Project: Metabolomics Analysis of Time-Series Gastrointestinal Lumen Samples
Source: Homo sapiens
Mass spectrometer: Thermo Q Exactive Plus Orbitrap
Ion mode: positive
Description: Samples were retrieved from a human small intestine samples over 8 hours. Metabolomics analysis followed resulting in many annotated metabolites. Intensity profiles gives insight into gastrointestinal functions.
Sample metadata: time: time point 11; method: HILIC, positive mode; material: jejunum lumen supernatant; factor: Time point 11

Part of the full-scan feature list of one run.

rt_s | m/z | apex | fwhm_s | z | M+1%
230 | 139.0505 | 1.8e6 | 7 | 1 | 9
230 | 368.2803 | 8.6e5 | 7 | - | -
232 | 88.0760 | 2.6e6 | 3 | - | -
233 | 358.2960 | 1.8e6 | 7 | 1 | 20
233 | 245.1866 | 7.1e5 | 4 | - | -
233 | 101.0793 | 6.1e5 | 45 | - | -
233 | 118.0654 | 2.8e6 | 6 | - | -
233 | 200.1075 | 5.1e5 | 13 | - | -
233 | 495.3712 | 4.5e5 | 15 | - | -
234 | 166.1230 | 5.0e5 | 8 | - | -
234 | 382.2960 | 4.4e5 | 7 | 1 | 30
234 | 375.3306 | 1.6e6 | 6 | 1 | 24
234 | 112.0743 | 5.2e5 | 13 | - | -
235 | 88.0759 | 3.1e6 | 9 | - | -
235 | 494.3681 | 2.5e6 | 16 | - | -
235 | 895.6063 | 9.2e5 | 11 | 1 | 57
235 | 151.0970 | 5.9e5 | 10 | - | -
235 | 124.0760 | 5.6e5 | 7 | 1 | 6
236 | 74.0966 | 1.6e6 | 9 | - | -
236 | 60.0447 | 8.3e5 | 23 | - | -
237 | 88.1123 | 8.2e5 | 4 | 1 | 6
238 | 214.0304 | 4.6e5 | 7 | - | -
240 | 470.2887 | 1.6e6 | 20 | 1 | 30
240 | 227.1031 | 1.2e6 | 8 | 1 | 13
242 | 74.0966 | 1.6e6 | 4 | - | -
242 | 484.3643 | 7.2e5 | 23 | 1 | 27
242 | 344.2805 | 5.7e5 | 6 | 1 | 21
242 | 77.0387 | 1.6e6 | 27 | 1 | 7
243 | 88.0759 | 2.9e6 | 4 | - | -
243 | 118.0654 | 2.9e6 | 19 | - | -
243 | 136.0761 | 4.3e5 | 7 | - | -
244 | 356.2804 | 9.5e5 | 7 | 1 | 25
245 | 238.0716 | 2.2e6 | 8 | - | -
245 | 74.0966 | 1.7e6 | 6 | - | -
245 | 283.1296 | 9.9e5 | 8 | - | -
246 | 88.0759 | 2.9e6 | 3 | - | -
246 | 102.1280 | 1.6e6 | 3 | - | -
247 | 222.0767 | 1.0e6 | 9 | - | -
248 | 240.0984 | 8.4e5 | 10 | 1 | 10
248 | 60.0447 | 7.5e5 | 4 | - | -
249 | 218.1181 | 6.7e5 | 12 | 1 | 14
249 | 158.0816 | 4.8e5 | 6 | - | -
249 | 60.0447 | 7.0e5 | 3 | - | -
250 | 174.0918 | 1.6e6 | 6 | 1 | 12
250 | 180.1023 | 4.8e5 | 13 | 1 | 8
250 | 112.1123 | 4.6e5 | 9 | 1 | 7
251 | 88.0759 | 3.0e6 | 5 | - | -
252 | 124.0396 | 6.5e5 | 8 | 1 | 6
253 | 74.0966 | 1.5e6 | 5 | - | -
253 | 86.0966 | 5.1e5 | 7 | - | -
253 | 88.0759 | 3.0e6 | 3 | - | -
253 | 120.0811 | 4.9e5 | 7 | - | -
254 | 358.1294 | 5.8e5 | 9 | - | -
254 | 252.1098 | 4.3e5 | 7 | - | -
254 | 60.0447 | 8.1e5 | 6 | - | -
254 | 347.1861 | 6.4e5 | 8 | 1 | 21
254 | 214.0333 | 6.2e5 | 14 | - | -
254 | 392.2440 | 6.0e5 | 8 | 1 | 30
254 | 214.1498 | 5.0e5 | 6 | - | -
255 | 301.1191 | 2.7e6 | 14 | 1 | 15
255 | 118.0654 | 2.3e6 | 1 | - | -
255 | 77.0388 | 1.7e6 | 16 | - | -
255 | 342.2648 | 1.5e6 | 14 | 1 | 22
255 | 152.1074 | 8.3e5 | 12 | - | -
255 | 239.1184 | 7.5e5 | 12 | - | -
255 | 431.3851 | 5.7e5 | 70 | 1 | 34
258 | 60.0447 | 8.4e5 | 6 | - | -
258 | 257.1139 | 5.7e5 | 7 | 1 | 15
258 | 314.2333 | 4.4e5 | 10 | - | -
258 | 88.1123 | 1.1e6 | 3 | - | -
258 | 151.0969 | 7.3e5 | 20 | - | -
258 | 214.1475 | 5.6e5 | 7 | - | -
259 | 88.0759 | 3.0e6 | 5 | - | -
260 | 214.0343 | 5.8e5 | 3 | - | -
260 | 123.0919 | 4.3e5 | 21 | 1 | 12
261 | 164.1075 | 5.3e5 | 12 | 1 | 12
261 | 242.0488 | 5.0e5 | 9 | 1 | 13
262 | 88.1123 | 1.2e6 | 5 | 1 | 6
263 | 74.0966 | 1.6e6 | 4 | - | -
263 | 151.0970 | 8.0e5 | 27 | - | -
263 | 77.0388 | 1.5e6 | 9 | - | -
263 | 406.1869 | 5.0e5 | 7 | 1 | 20
264 | 88.0759 | 3.0e6 | 4 | - | -
264 | 412.3067 | 7.8e5 | 5 | 1 | 36
264 | 135.0920 | 4.3e5 | 7 | - | -
264 | 214.1482 | 6.1e5 | 15 | 1 | 11
265 | 60.0447 | 7.8e5 | 7 | - | -
266 | 212.1037 | 2.7e6 | 5 | 1 | 10
266 | 101.0793 | 5.8e5 | 36 | - | -
268 | 328.2491 | 1.3e6 | 9 | 1 | 20
268 | 303.1347 | 1.0e6 | 8 | 1 | 16
268 | 316.2491 | 6.5e5 | 9 | - | -
268 | 88.0759 | 3.1e6 | 5 | - | -
269 | 243.1345 | 4.6e5 | 5 | - | -
269 | 466.2997 | 3.0e6 | 5 | 1 | 32
269 | 501.3369 | 2.7e6 | 5 | 1 | 27
269 | 484.3103 | 1.5e6 | 5 | 1 | 34
269 | 529.3684 | 6.4e5 | 5 | 1 | 34
270 | 80.1343 | 7.3e5 | 7 | - | -
270 | 118.0654 | 2.7e6 | 21 | - | -
270 | 197.0674 | 9.0e5 | 4 | 1 | 10
271 | 245.0925 | 1.2e6 | 5 | 1 | 16
271 | 338.2333 | 5.0e5 | 9 | - | -
271 | 74.0966 | 1.7e6 | 9 | - | -
271 | 170.0605 | 4.8e5 | 6 | - | -
273 | 192.1024 | 8.3e5 | 8 | 1 | 15
273 | 138.0917 | 7.8e5 | 8 | - | -
273 | 111.0556 | 6.6e5 | 12 | - | -
274 | 314.2334 | 1.7e6 | 7 | 1 | 18
274 | 227.0669 | 8.7e5 | 5 | 1 | 16
274 | 472.3044 | 8.3e5 | 6 | 1 | 33
274 | 151.0618 | 1.7e6 | 5 | 1 | 7
274 | 283.1044 | 1.3e6 | 5 | 1 | 10
274 | 81.0337 | 6.7e5 | 8 | - | -
275 | 214.0300 | 5.0e5 | 5 | - | -
276 | 74.0966 | 1.6e6 | 6 | - | -
276 | 88.0759 | 3.1e6 | 9 | - | -
276 | 453.3446 | 2.3e6 | 11 | 1 | 28
276 | 102.1280 | 1.8e6 | 21 | - | -
276 | 104.1072 | 1.0e6 | 2 | - | -
276 | 384.2753 | 4.6e5 | 10 | - | -
277 | 138.0917 | 1.9e6 | 10 | - | -
277 | 135.1019 | 7.3e5 | 74 | - | -
277 | 253.1194 | 4.8e5 | 8 | - | -
278 | 494.3487 | 1.2e6 | 5 | 1 | 24
278 | 466.2997 | 2.7e6 | 3 | 1 | 27
278 | 501.3370 | 2.4e6 | 3 | 1 | 24
278 | 104.1072 | 2.2e6 | 4 | 1 | 7
278 | 484.3104 | 1.4e6 | 3 | 1 | 25
278 | 130.0866 | 1.2e6 | 2 | - | -
278 | 194.1181 | 9.2e5 | 8 | - | -
278 | 229.1224 | 8.5e5 | 5 | - | -
279 | 226.1193 | 2.1e6 | 5 | 1 | 10
279 | 258.0979 | 4.3e5 | 5 | - | -
280 | 300.2178 | 1.1e6 | 7 | 1 | 20
280 | 206.1029 | 9.9e5 | 5 | 1 | 10
280 | 356.2441 | 7.0e5 | 7 | 1 | 20
281 | 251.0492 | 1.6e6 | 8 | 1 | 13
281 | 484.3644 | 8.4e5 | 18 | - | -
281 | 258.1133 | 5.8e5 | 7 | - | -
281 | 109.0763 | 5.4e5 | 5 | - | -
282 | 88.0759 | 3.0e6 | 2 | - | -
282 | 205.0436 | 1.6e6 | 10 | - | -
282 | 252.1171 | 1.1e6 | 8 | - | -
282 | 361.2858 | 9.0e5 | 3 | 1 | 29
283 | 329.1756 | 7.4e5 | 7 | 1 | 18
283 | 208.0576 | 5.6e5 | 6 | - | -
283 | 84.0810 | 4.3e5 | 8 | - | -
283 | 270.1278 | 2.4e6 | 5 | 1 | 14
283 | 223.0542 | 1.1e6 | 12 | 1 | 11
283 | 413.1110 | 7.2e5 | 5 | 1 | 31
283 | 132.0684 | 5.8e5 | 5 | - | -
284 | 95.0685 | 7.0e5 | 2 | - | -
284 | 88.1123 | 1.3e6 | 24 | - | -
285 | 328.1187 | 2.7e6 | 5 | 1 | 25
285 | 166.0867 | 2.0e6 | 7 | - | -
285 | 138.0917 | 1.7e6 | 6 | 1 | 11
285 | 146.9807 | 1.1e6 | 23 | - | -
285 | 214.1490 | 6.5e5 | 16 | - | -
285 | 77.0388 | 1.7e6 | 19 | - | -
286 | 279.1346 | 8.3e5 | 6 | 1 | 21
286 | 324.1924 | 7.1e5 | 5 | 1 | 26
286 | 217.1551 | 6.3e5 | 8 | - | -
286 | 288.2177 | 5.4e5 | 5 | - | -
286 | 123.1000 | 8.7e5 | 7 | - | -
286 | 333.1565 | 6.4e5 | 5 | - | -
287 | 227.1032 | 2.6e6 | 4 | - | -
287 | 361.2856 | 5.3e5 | 4 | - | -
288 | 102.1280 | 2.1e6 | 15 | - | -
288 | 93.0576 | 1.1e6 | 5 | - | -
288 | 79.0417 | 7.2e5 | 4 | - | -
288 | 214.0332 | 6.7e5 | 18 | - | -
288 | 78.0340 | 6.1e5 | 5 | - | -
288 | 94.3176 | 4.3e5 | 4 | - | -
288 | 150.0917 | 2.7e6 | 8 | - | -
289 | 214.0998 | 9.2e5 | 24 | - | -
289 | 343.1983 | 5.1e5 | 5 | - | -
289 | 585.2721 | 1.1e6 | 3 | 1 | 34
289 | 176.1286 | 6.4e5 | 4 | - | -
289 | 310.2021 | 1.9e6 | 5 | 1 | 22
289 | 655.2780 | 1.4e6 | 3 | 1 | 38
289 | 136.0621 | 5.6e5 | 3 | - | -
290 | 111.0555 | 1.1e6 | 17 | - | -
290 | 347.1246 | 1.1e6 | 3 | 1 | 21
290 | 88.0759 | 3.1e6 | 19 | - | -
290 | 286.2748 | 2.0e6 | 3 | 1 | 23
290 | 257.1139 | 1.9e6 | 4 | - | -
290 | 88.1123 | 1.4e6 | 7 | - | -
290 | 214.1022 | 1.2e6 | 50 | - | -
290 | 178.1231 | 8.8e5 | 4 | - | -
290 | 268.2643 | 5.8e5 | 2 | - | -
290 | 274.2749 | 5.3e5 | 5 | - | -
291 | 227.1395 | 9.5e5 | 4 | - | -
291 | 180.1024 | 7.8e5 | 6 | - | -
291 | 444.3115 | 4.4e5 | 3 | - | -
291 | 656.3742 | 7.4e5 | 4 | - | -
291 | 229.1187 | 4.4e5 | 3 | - | -
292 | 77.0386 | 1.9e6 | 6 | - | -
293 | 117.0701 | 7.9e5 | 6 | - | -
293 | 473.3076 | 7.3e5 | 3 | - | -
293 | 356.2439 | 4.3e5 | 4 | - | -
293 | 95.0493 | 5.8e5 | 5 | - | -
293 | 243.1709 | 5.3e5 | 5 | - | -
294 | 201.1643 | 1.0e6 | 5 | - | -
294 | 379.2966 | 9.2e5 | 2 | - | -
294 | 286.2748 | 5.9e5 | 2 | - | -
295 | 133.1015 | 9.7e5 | 4 | - | -
295 | 116.8374 | 6.5e5 | 4 | - | -
295 | 95.0857 | 5.8e5 | 4 | - | -
295 | 103.0544 | 4.6e5 | 4 | - | -
295 | 339.2691 | 2.9e6 | 5 | 1 | 33
295 | 116.8348 | 1.1e6 | 5 | - | -
295 | 108.3288 | 1.0e6 | 5 | - | -
295 | 159.1172 | 9.4e5 | 3 | - | -
295 | 129.0701 | 8.5e5 | 5 | - | -
295 | 147.1172 | 6.9e5 | 3 | - | -
295 | 881.6262 | 6.4e5 | 4 | - | -
295 | 481.3649 | 5.7e5 | 5 | - | -
295 | 103.5753 | 2.5e6 | 5 | - | -
295 | 119.0858 | 2.2e6 | 5 | - | -
295 | 108.3264 | 1.7e6 | 5 | - | -
295 | 128.0623 | 1.4e6 | 5 | - | -
295 | 115.0545 | 1.3e6 | 4 | - | -
295 | 145.1015 | 1.3e6 | 4 | - | -
295 | 103.8239 | 1.2e6 | 5 | - | -
295 | 494.3598 | 1.2e6 | 12 | 1 | 28
295 | 131.0858 | 1.1e6 | 5 | - | -
295 | 93.0701 | 1.0e6 | 6 | - | -
295 | 79.0544 | 8.5e5 | 4 | - | -
295 | 103.8261 | 7.6e5 | 5 | - | -
295 | 107.0858 | 7.0e5 | 5 | - | -
295 | 175.1486 | 6.2e5 | 4 | - | -
295 | 163.1121 | 5.9e5 | 2 | - | -
295 | 304.1744 | 5.8e5 | 4 | - | -
295 | 433.1491 | 5.3e5 | 2 | - | -
297 | 472.3043 | 2.1e6 | 8 | - | -
298 | 367.1296 | 9.4e5 | 4 | - | -
298 | 301.1191 | 7.4e5 | 6 | - | -
298 | 123.1000 | 5.4e5 | 4 | - | -
298 | 303.1712 | 5.2e5 | 3 | - | -
298 | 252.0873 | 5.0e5 | 2 | - | -
298 | 236.1288 | 4.4e5 | 2 | - | -
299 | 448.3070 | 3.1e6 | 5 | 1 | 29
299 | 506.3310 | 4.6e5 | 3 | - | -
299 | 430.2965 | 2.0e6 | 4 | 1 | 32
299 | 299.1399 | 5.9e5 | 2 | - | -
299 | 321.2583 | 6.2e5 | 3 | - | -
299 | 432.1549 | 5.4e5 | 5 | - | -
299 | 142.0781 | 4.3e5 | 3 | - | -
299 | 157.1016 | 4.3e5 | 4 | - | -
300 | 143.0859 | 6.8e5 | 4 | - | -
300 | 155.0859 | 5.6e5 | 3 | - | -
300 | 147.1172 | 5.2e5 | 2 | - | -
300 | 112.8290 | 2.0e6 | 4 | - | -
300 | 112.8315 | 1.2e6 | 4 | - | -
300 | 169.1016 | 5.2e5 | 4 | - | -
301 | 141.0702 | 8.2e5 | 4 | - | -
301 | 81.0701 | 5.3e5 | 4 | - | -
301 | 206.1182 | 4.9e5 | 5 | - | -
302 | 77.0386 | 2.0e6 | 6 | - | -
302 | 380.2998 | 9.3e5 | 5 | - | -
302 | 201.1238 | 5.3e5 | 3 | - | -
302 | 141.0007 | 2.7e6 | 115 | - | -
302 | 286.2020 | 1.2e6 | 4 | 1 | 10
302 | 102.1279 | 1.7e6 | 3 | - | -
302 | 118.1229 | 8.3e5 | 4 | - | -
303 | 216.0956 | 7.6e5 | 37 | - | -
303 | 214.1472 | 6.7e5 | 18 | - | -
303 | 152.1074 | 2.3e6 | 5 | 1 | 12
303 | 496.3838 | 1.9e6 | 15 | - | -
303 | 216.1024 | 1.7e6 | 4 | 1 | 15
303 | 180.1023 | 8.6e5 | 6 | - | -
303 | 246.1130 | 5.1e5 | 3 | - | -
303 | 228.1966 | 4.8e5 | 5 | - | -
304 | 77.0387 | 1.6e6 | 20 | 1 | 11
304 | 223.0542 | 7.0e5 | 3 | - | -
304 | 225.0697 | 6.7e5 | 4 | - | -
304 | 254.1240 | 5.8e5 | 3 | - | -
304 | 88.0759 | 3.0e6 | 2 | - | -
304 | 305.1615 | 2.1e6 | 5 | 1 | 15
304 | 102.1279 | 2.0e6 | 2 | 1 | 11
304 | 208.0625 | 7.6e5 | 5 | - | -
305 | 203.1395 | 9.8e5 | 3 | - | -
305 | 377.2807 | 5.8e5 | 2 | - | -
305 | 88.0759 | 3.0e6 | 7 | - | -
305 | 134.0815 | 1.1e6 | 4 | - | -
305 | 192.0659 | 1.1e6 | 4 | - | -
306 | 310.2020 | 2.0e6 | 4 | 1 | 20
306 | 456.3329 | 1.3e6 | 3 | - | -
306 | 335.1721 | 7.2e5 | 4 | - | -
306 | 289.0477 | 6.4e5 | 4 | - | -
306 | 113.7311 | 4.3e5 | 3 | - | -
307 | 172.1196 | 1.9e6 | 4 | - | -
307 | 228.1228 | 1.2e6 | 4 | - | -
307 | 231.1416 | 8.1e5 | 3 | - | -
307 | 136.0485 | 5.8e5 | 4 | - | -
307 | 102.1280 | 2.3e6 | 3 | - | -
307 | 118.0823 | 1.7e6 | 4 | - | -
307 | 175.1386 | 5.6e5 | 4 | - | -
307 | 116.0789 | 4.5e5 | 3 | - | -
308 | 566.4005 | 2.8e6 | 5 | 1 | 33
308 | 166.1230 | 2.5e6 | 4 | 1 | 9
308 | 160.1084 | 1.9e6 | 2 | - | -
308 | 204.1025 | 1.1e6 | 4 | 1 | 13
308 | 151.0969 | 5.0e5 | 19 | - | -
308 | 88.0759 | 3.0e6 | 1 | - | -
308 | 190.0867 | 9.4e5 | 6 | - | -
309 | 152.0710 | 2.9e6 | 5 | 1 | 9
309 | 102.1280 | 2.4e6 | 2 | - | -
309 | 386.2911 | 1.7e6 | 4 | 1 | 26
309 | 88.1123 | 1.6e6 | 11 | - | -
309 | 104.0709 | 6.4e5 | 3 | - | -
309 | 60.0447 | 1.3e6 | 34 | - | -
309 | 234.1356 | 5.8e5 | 4 | - | -
309 | 117.0905 | 5.5e5 | 2 | - | -
310 | 74.0966 | 1.5e6 | 10 | - | -
310 | 111.0555 | 9.8e5 | 26 | - | -
310 | 166.0867 | 1.3e6 | 4 | 1 | 12
310 | 208.0626 | 5.2e5 | 11 | - | -
311 | 88.0759 | 3.0e6 | 4 | - | -
311 | 384.2754 | 2.2e6 | 3 | 1 | 23
311 | 330.2284 | 1.3e6 | 4 | 1 | 16
311 | 621.4238 | 1.2e6 | 3 | 1 | 40
311 | 146.9807 | 1.1e6 | 37 | - | -
311 | 512.2690 | 6.8e5 | 3 | 1 | 33
311 | 215.1031 | 4.7e5 | 4 | - | -
311 | 260.1864 | 4.5e5 | 3 | - | -
311 | 553.4227 | 2.9e6 | 3 | 1 | 36
311 | 472.3433 | 2.7e6 | 3 | 1 | 38
311 | 102.1280 | 2.3e6 | 4 | - | -
311 | 490.3540 | 1.9e6 | 3 | 1 | 36
311 | 454.3326 | 6.4e5 | 3 | 1 | 21
311 | 566.4205 | 5.5e5 | 3 | 1 | 42
312 | 84.0810 | 1.1e6 | 17 | - | -
312 | 506.3489 | 4.7e5 | 3 | 1 | 37
313 | 136.0761 | 1.7e6 | 4 | - | -
313 | 214.0745 | 4.7e5 | 36 | - | -
313 | 225.0698 | 4.5e5 | 12 | - | -
313 | 515.3165 | 1.5e6 | 4 | 1 | 30
313 | 551.4071 | 4.4e5 | 3 | 1 | 32
314 | 88.0759 | 2.7e6 | 4 | 1 | 7
314 | 214.0343 | 6.4e5 | 5 | - | -
314 | 699.2866 | 1.6e6 | 3 | 1 | 45
314 | 543.3478 | 9.2e5 | 4 | 1 | 32
314 | 392.2555 | 6.1e5 | 3 | 1 | 23
314 | 102.0916 | 5.2e5 | 6 | - | -
314 | 520.2719 | 5.0e5 | 4 | 1 | 38
314 | 465.3336 | 2.3e6 | 3 | 1 | 31
314 | 136.0761 | 2.1e6 | 3 | 1 | 9
314 | 254.1241 | 9.4e5 | 6 | 1 | 12
314 | 493.3651 | 7.8e5 | 4 | 1 | 27
314 | 214.1503 | 6.0e5 | 6 | - | -
314 | 428.3018 | 5.5e5 | 2 | 1 | 25
314 | 219.0481 | 4.5e5 | 22 | 1 | 11
314 | 412.2858 | 4.4e5 | 4 | 1 | 29
315 | 144.9825 | 2.4e6 | 36 | 1 | 5
315 | 282.1555 | 2.0e6 | 6 | 1 | 13
315 | 74.0966 | 1.3e6 | 5 | - | -
316 | 189.1239 | 5.3e5 | 3 | - | -
316 | 214.1058 | 4.4e5 | 20 | - | -
316 | 129.1026 | 4.3e5 | 3 | - | -
316 | 128.0821 | 8.0e5 | 3 | - | -
316 | 508.3767 | 5.9e5 | 6 | 1 | 38
316 | 429.3738 | 5.7e5 | 2 | 1 | 26
317 | 88.1124 | 1.8e6 | 2 | 1 | 8
317 | 204.1026 | 8.9e5 | 4 | 1 | 15
317 | 165.0915 | 8.3e5 | 2 | 1 | 11
317 | 236.1286 | 5.2e5 | 5 | 1 | 17
318 | 496.3839 | 1.1e6 | 13 | - | -
319 | 86.0966 | 7.5e5 | 4 | - | -
319 | 135.1019 | 6.9e5 | 21 | - | -
319 | 428.3169 | 6.3e5 | 2 | 1 | 23
319 | 358.2597 | 4.8e5 | 3 | 1 | 16
319 | 718.5955 | 4.3e5 | 4 | - | -
320 | 102.1281 | 1.9e6 | 8 | - | -
320 | 180.1024 | 1.4e6 | 5 | 1 | 10
320 | 255.1135 | 8.8e5 | 3 | 1 | 21
320 | 209.1290 | 6.9e5 | 3 | - | -
320 | 234.1355 | 5.0e5 | 3 | - | -
320 | 258.2073 | 4.8e5 | 2 | - | -
320 | 104.0873 | 1.9e6 | 1 | - | -
320 | 88.1123 | 1.7e6 | 9 | - | -
320 | 392.2553 | 1.7e6 | 2 | 1 | 26
320 | 299.1246 | 6.9e5 | 4 | - | -
320 | 381.3121 | 4.4e5 | 3 | - | -
321 | 158.0816 | 1.4e6 | 7 | - | -
321 | 112.0509 | 9.9e5 | 3 | - | -
321 | 258.1091 | 9.8e5 | 3 | - | -
321 | 717.5922 | 9.3e5 | 4 | - | -
321 | 226.1192 | 6.9e5 | 4 | - | -
321 | 545.3629 | 5.5e5 | 2 | - | -
321 | 124.0872 | 5.3e5 | 19 | - | -
321 | 118.0654 | 3.0e6 | 16 | - | -
321 | 112.1575 | 9.7e5 | 3 | - | -
321 | 163.1332 | 9.7e5 | 60 | - | -
321 | 247.1660 | 2.3e6 | 3 | 1 | 15
321 | 94.0653 | 1.2e6 | 11 | - | -
321 | 517.3318 | 5.6e5 | 3 | - | -
321 | 60.0811 | 5.5e5 | 5 | - | -
321 | 434.3277 | 4.4e5 | 2 | - | -
